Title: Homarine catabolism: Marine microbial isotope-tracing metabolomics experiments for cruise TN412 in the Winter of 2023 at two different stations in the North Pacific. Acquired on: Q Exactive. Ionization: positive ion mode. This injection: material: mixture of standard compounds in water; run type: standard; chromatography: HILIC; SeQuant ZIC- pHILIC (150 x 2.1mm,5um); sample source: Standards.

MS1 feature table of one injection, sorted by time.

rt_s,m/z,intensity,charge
1168,94.546,7.4e4,-
1168,172.946,3.1e4,-
1170,95.050,2.3e5,-
1172,82.538,2.1e5,-
1172,101.028,3.2e4,-
1174,94.547,5.5e4,-
1175,116.989,4.6e4,-
1176,143.030,7.7e4,-
1176,113.109,4.0e4,-
1177,77.039,5.7e4,-
1181,113.109,4.9e4,-
1181,60.058,4.8e4,-
1181,267.976,2.5e4,-
1182,95.050,2.1e5,-
1183,112.051,3.2e4,-
1184,102.022,1.9e5,-
1184,337.899,3.5e4,-
1184,101.028,2.5e4,-
1186,83.061,2.3e5,-
1188,84.012,2.1e5,-
1190,136.022,6.4e4,-
1190,60.058,4.7e4,-
1191,94.546,5.9e4,-
1192,98.072,2.1e5,-
1195,101.028,2.8e4,-
1196,74.061,1.4e5,-
1198,113.109,4.9e4,-
1199,110.072,6.1e4,-
1199,60.058,4.3e4,-
1200,92.037,1.7e5,-
1200,94.546,7.1e4,-
1204,115.956,2.6e4,-
1205,82.538,2.4e5,-
1207,137.057,6.0e4,-
1207,324.077,3.6e4,-
1208,212.074,2.3e5,1
1208,72.081,1.2e5,-
1208,159.022,1.1e5,-
1208,96.045,1.1e5,-
1208,85.077,1.0e5,-
1208,97.040,8.9e4,-
1208,70.066,8.3e4,-
1208,96.056,7.1e4,-
1208,111.056,7.0e4,-
1208,85.051,6.8e4,-
1208,259.148,6.5e4,-
1208,120.056,5.9e4,-
1208,113.046,5.1e4,-
1208,103.087,4.7e4,-
1208,69.045,4.6e4,-
1208,75.100,3.8e4,-
1208,229.072,2.7e4,-
1208,126.078,2.5e4,-
1208,121.051,2.5e4,-
1209,84.056,1.0e5,-
1209,77.039,7.5e4,-
1209,105.045,4.6e4,-
1209,111.067,4.1e4,-
1210,143.030,7.8e4,-
1210,112.051,4.2e4,-
1210,113.109,4.1e4,-
1211,96.958,5.1e4,-
1211,101.028,2.5e4,-
1212,62.061,2.3e5,-
1212,106.087,4.5e4,-
1212,125.082,4.5e4,-
1212,198.185,4.3e4,-
1212,127.073,4.0e4,-
1215,236.074,5.1e4,-
1216,81.045,4.7e4,-
1216,113.109,4.2e4,-
1217,150.027,3.1e4,-
1219,88.076,2.3e5,-
1219,215.972,2.7e4,-
1219,110.097,2.4e4,-
1220,186.185,2.5e4,-
1222,94.546,7.3e4,-
1222,60.058,3.4e4,-
1223,82.538,2.4e5,-
1223,334.090,2.7e4,-
1224,142.004,3.0e4,-
1225,93.022,7.8e4,-
1225,113.109,4.3e4,-
1226,319.114,2.4e4,-
1228,60.058,2.9e4,-
1228,308.990,2.7e4,-
1229,222.112,2.5e4,-
1230,101.028,3.3e4,-
1231,77.039,6.9e4,-
1231,149.060,2.6e4,-
1233,158.154,3.3e4,-
1234,124.051,3.0e4,-
1235,163.075,3.4e4,-
1236,60.058,3.5e4,-
1237,142.004,2.7e4,-
1238,118.123,2.9e4,-
1239,94.546,8.0e4,-
1241,132.966,1.0e5,-
1242,186.944,2.5e4,-
1243,177.055,5.2e4,-
1245,112.051,3.0e4,-
1245,165.113,2.5e4,-
1246,83.018,3.7e4,-
1247,228.232,4.4e4,-
1247,172.946,3.1e4,-
1247,113.109,4.4e4,-
1247,137.082,4.0e4,-
1248,102.022,1.9e5,-
1248,60.058,2.9e4,-
1250,89.035,3.1e4,-
1251,112.051,3.7e4,-
1252,128.954,2.7e4,-
1253,93.070,4.4e4,-
1253,101.028,3.0e4,-
1254,94.546,7.4e4,-
1258,60.058,2.5e4,-
1259,139.988,3.0e4,-
1260,111.092,2.6e4,-
1261,72.045,2.6e4,-
1264,132.102,2.5e4,-
1268,77.039,5.7e4,-
1269,279.159,4.0e4,-
1269,178.986,3.3e4,-
1269,115.964,2.6e4,-
1270,88.076,2.2e5,-
1271,193.002,2.7e4,-
1274,113.109,3.3e4,-
1275,95.050,2.4e5,-
1275,74.061,1.6e5,-
1275,94.546,6.9e4,-
1277,124.051,3.2e4,-
1279,98.072,2.2e5,-
1279,94.546,7.1e4,-
1279,179.997,3.5e4,-
1279,141.091,2.8e4,-
1279,308.990,2.5e4,-
1281,60.058,3.3e4,-
1282,228.196,1.1e5,1
1282,96.089,7.1e4,-
1283,84.012,2.1e5,-
1284,85.077,1.1e5,-
1284,113.109,3.6e4,-
1287,77.039,7.0e4,-
1287,101.028,3.2e4,-
1291,60.058,3.5e4,-
1292,95.050,2.3e5,-
1292,83.061,2.1e5,-
1293,176.093,3.2e4,-
1296,102.022,2.2e5,-
1296,125.020,4.9e4,-
1301,77.039,6.5e4,-
1306,99.971,2.9e4,-
1307,113.109,4.2e4,-
1308,74.061,1.6e5,-
1308,60.064,1.1e5,-
1311,72.081,7.0e4,-
1314,143.107,2.5e4,-
1315,113.109,3.6e4,-
1318,96.081,2.5e4,-
1320,62.061,1.9e5,-
1322,93.022,9.1e4,-
1322,113.109,3.2e4,-
1326,95.050,2.3e5,-
1326,122.547,3.1e4,-
1327,98.072,2.3e5,-
1327,85.077,1.0e5,-
1327,94.546,7.8e4,-
1327,101.071,7.2e4,-
1327,103.087,5.8e4,-
1329,113.109,3.3e4,-
1331,74.061,1.8e5,-
1332,396.970,3.0e4,-
1333,165.067,2.2e5,-
1335,94.546,6.4e4,-
1335,101.028,2.6e4,-
1335,222.112,2.6e4,-
1336,125.020,4.9e4,-
1339,113.109,3.7e4,-
1341,82.538,2.3e5,-
1342,102.022,1.9e5,-
1344,88.076,2.2e5,-
1344,139.988,3.3e4,-
1344,113.109,2.8e4,-
1345,92.037,1.4e5,-
1347,113.071,8.9e4,-
1349,113.109,3.6e4,-
1349,137.082,3.6e4,-
1349,123.067,4.6e4,-
1350,82.538,2.0e5,-
1350,178.986,2.8e4,-
1352,77.039,6.4e4,-
1354,103.087,5.8e4,-
1354,113.109,3.1e4,-
1359,155.107,2.5e4,-
1360,94.546,7.4e4,-
1360,77.039,5.3e4,-
1360,101.028,3.2e4,-
1362,83.061,2.1e5,-
1364,60.064,9.0e4,-
1366,113.109,2.9e4,-
1367,142.004,2.5e4,-
1370,83.061,2.1e5,-
1373,74.061,2.1e5,-
1373,140.004,1.8e5,-
1373,199.180,3.1e4,-
1374,77.039,7.0e4,-
1375,123.067,5.3e4,-
1377,132.966,1.4e5,-
1378,83.061,1.5e5,1
1378,60.064,6.9e4,-
1378,117.989,2.7e4,-
1380,94.546,8.5e4,-
1380,496.917,3.5e4,-
1380,501.914,3.2e4,-
1380,167.068,2.8e4,-
1385,73.077,1.4e5,-
1385,111.092,1.1e5,-
1385,126.066,9.2e4,-
1385,87.092,8.6e4,-
1385,137.082,7.8e4,-
1385,69.045,6.8e4,-
1385,136.087,5.4e4,-
1385,156.077,5.1e4,-
1385,154.098,4.9e4,-
1385,226.180,4.6e4,-
1385,153.077,4.3e4,-
1385,166.098,3.8e4,-
1385,230.085,3.3e4,-
1385,149.082,3.2e4,-
1385,115.087,3.2e4,-
1385,88.024,2.8e4,-
1385,99.067,2.8e4,-
1386,140.004,2.1e5,-
1386,142.002,4.5e4,-
1387,157.979,8.3e4,-
1387,226.021,6.4e4,-
1390,142.048,2.6e4,-
1391,94.546,7.6e4,-
1391,203.007,3.0e4,-
1392,233.980,5.1e4,-
1393,201.039,6.2e4,-
1393,271.008,3.6e4,-
1394,314.001,5.6e4,-
1394,117.989,3.0e4,-
1395,141.005,5.4e4,-
1395,497.918,2.6e4,-
1396,88.076,2.1e5,1
1397,247.960,4.2e4,-
1398,94.546,9.5e4,-
1398,200.042,6.0e4,-
1399,313.000,1.7e5,-
1399,175.990,2.8e4,-
1400,240.998,8.4e4,-
1400,184.057,4.1e4,-
1401,231.983,1.8e5,-
1401,171.959,8.1e4,-
1401,229.950,2.7e4,-
1402,225.021,2.3e5,-
1402,199.041,1.9e5,-
1402,241.019,9.6e4,-
1402,227.018,7.1e4,-
1402,232.984,5.1e4,-
1402,242.020,2.9e4,-
1403,217.107,4.8e4,-
1403,144.052,2.4e4,-
1404,216.005,1.1e5,-
1404,88.024,3.5e4,-
1404,270.012,3.4e4,-
1405,92.037,3.6e4,-
1407,104.071,1.9e5,-
1407,314.998,5.4e4,-
1407,124.051,2.9e4,-
1407,167.047,6.0e4,-
1408,93.022,1.1e5,-
1409,87.092,1.4e5,-
1409,116.989,8.1e4,-
1409,128.118,7.7e4,-
1409,76.040,4.8e4,-
1410,111.081,3.0e4,-
1413,84.056,1.7e5,-
1413,77.039,8.7e4,-
1414,140.004,1.8e5,-
1414,73.532,4.4e4,-
1414,345.942,2.9e4,-
1415,124.087,9.4e4,-
1416,88.024,4.0e4,-
1418,140.004,1.8e5,-
1419,132.966,2.2e5,-
1419,143.030,2.1e5,-
1419,140.082,1.1e5,-
1419,94.547,7.7e4,-
1420,80.035,3.1e4,-
1421,111.092,9.4e4,-
1423,83.038,9.1e4,-
1424,88.076,2.4e5,-
1424,127.075,2.5e4,-
1425,95.086,2.2e5,-
1425,104.071,2.1e5,-
1425,86.084,5.7e4,-
1426,118.086,1.5e5,-
1426,125.082,5.0e4,-
1427,98.995,6.1e4,-
1427,167.107,3.2e4,-
1428,84.056,2.0e5,-
1428,140.004,1.8e5,-
1429,98.978,2.6e4,-
1430,159.016,1.1e5,-
1430,102.013,2.6e4,-
1431,87.092,2.3e5,-
1431,269.010,1.1e5,-
1431,176.025,8.3e4,-
1431,138.066,7.9e4,-
1431,155.093,3.5e4,-
1431,203.993,3.0e4,-
1431,154.097,2.9e4,-
1431,153.113,2.8e4,-
1434,126.066,7.7e4,-
1434,142.097,7.4e4,-
1435,134.999,1.8e5,-
1435,192.989,4.1e4,-
1435,80.035,2.9e4,-
1436,114.956,1.9e5,-
1436,140.004,1.9e5,-
1436,160.012,1.3e5,-
1436,188.923,6.4e4,-
1436,120.024,6.4e4,-
1436,136.000,4.9e4,-
1436,116.953,3.9e4,-
1436,98.978,2.5e4,-
1437,94.547,5.1e4,-
1437,218.003,4.4e4,-
1437,120.056,2.9e4,-
1437,178.023,3.2e4,-
1437,126.091,2.5e4,-
1438,86.061,1.6e5,-
1438,136.996,4.9e4,-
1438,473.901,2.7e4,-
1438,92.542,2.6e4,-
1438,171.102,2.5e4,-
1439,84.056,2.1e5,-
1439,116.989,1.0e5,-
1439,130.086,3.7e4,-
1440,83.536,1.2e5,-
1440,206.934,6.1e4,-
1440,88.024,5.1e4,-
1440,124.051,3.9e4,-
1440,247.983,2.9e4,-
1440,201.021,2.6e4,-
1440,102.075,2.5e4,-
1441,173.992,1.6e5,-
1441,94.546,1.0e5,-
1441,156.983,7.1e4,-
1441,284.988,5.7e4,-
1441,135.102,3.0e4,-
1441,127.075,2.5e4,-
1442,95.019,8.6e4,-
1442,111.039,7.7e4,-
1442,103.051,6.9e4,-
1442,159.061,5.2e4,-
1442,289.984,3.4e4,-
1442,153.009,3.3e4,-
1443,118.086,1.5e5,-
1443,102.034,7.6e4,-
1443,61.048,6.5e4,-
1443,99.988,3.2e4,-
1443,113.108,2.7e4,-
1443,144.102,2.5e4,-
1444,190.956,1.8e5,-
1444,130.933,1.5e5,-
1444,94.546,8.7e4,-
1444,96.045,5.2e4,-
1445,90.526,1.4e5,-
1445,169.122,2.6e4,-
1446,257.962,3.0e4,-
1446,161.041,3.0e4,-
1447,99.532,1.1e5,-
1447,71.030,7.7e4,-
1447,88.024,5.8e4,-
1447,134.963,4.7e4,-
1447,170.027,4.5e4,-
1447,102.029,3.8e4,-
1447,319.114,2.8e4,-
1448,144.031,3.3e4,-
1448,301.952,2.6e4,-
1448,345.942,2.5e4,-
1448,191.957,4.9e4,-
1448,91.042,4.3e4,-
1448,115.956,3.1e4,-
1448,129.127,2.7e4,-
1449,83.061,2.1e5,-
1449,140.004,1.9e5,-
1449,210.058,1.4e5,-
1449,95.044,1.2e5,-
1449,94.546,9.5e4,-
1449,226.053,6.3e4,-
1449,127.075,3.0e4,-
1449,475.934,2.7e4,-
1451,217.006,4.4e4,-
1452,130.098,8.3e4,-
1452,115.087,6.2e4,-
